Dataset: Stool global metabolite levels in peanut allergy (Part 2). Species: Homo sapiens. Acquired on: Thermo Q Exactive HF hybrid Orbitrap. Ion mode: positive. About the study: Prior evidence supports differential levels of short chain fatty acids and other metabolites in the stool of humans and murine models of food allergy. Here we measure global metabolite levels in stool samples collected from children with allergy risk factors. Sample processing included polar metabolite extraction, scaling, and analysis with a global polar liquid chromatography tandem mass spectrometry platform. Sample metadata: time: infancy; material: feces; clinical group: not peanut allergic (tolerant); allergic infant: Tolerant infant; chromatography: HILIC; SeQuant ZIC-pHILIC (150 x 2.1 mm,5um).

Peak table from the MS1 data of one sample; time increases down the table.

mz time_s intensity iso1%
212.0522 683 1.7e5 -
263.0751 683 1.7e5 -
152.1287 683 1.5e5 -
268.1040 683 1.2e5 -
402.1629 683 9.9e4 -
249.0528 683 9.6e4 -
263.1225 683 8.8e4 -
269.1143 684 4.5e5 19
172.0606 684 3.0e5 -
213.0974 684 2.2e5 -
212.0541 684 2.1e5 -
88.0764 684 1.7e5 -
169.1335 684 1.6e5 -
367.1524 684 1.6e5 -
234.0783 684 1.6e5 -
169.0974 684 1.4e5 -
354.2869 684 1.0e5 -
120.0418 686 2.7e5 18
172.0611 686 2.6e5 -
198.0981 686 2.1e5 -
273.1094 686 2.0e5 10
168.0662 686 2.0e5 -
206.1014 686 2.0e5 -
330.1412 686 1.7e5 33
214.0918 686 1.7e5 -
167.0492 686 1.5e5 -
440.2101 686 1.2e5 -
230.1153 686 1.2e5 -
162.0764 686 1.2e5 -
100.0761 686 9.7e4 -
113.1081 686 8.7e4 -
148.0043 687 7.1e5 -
269.1119 687 3.8e5 22
330.1379 687 2.5e5 22
150.0765 687 1.6e5 -
70.0659 687 1.5e5 -
367.1482 687 1.2e5 -
146.9809 687 1.2e5 -
147.0957 687 1.1e5 -
164.0671 687 9.4e4 -
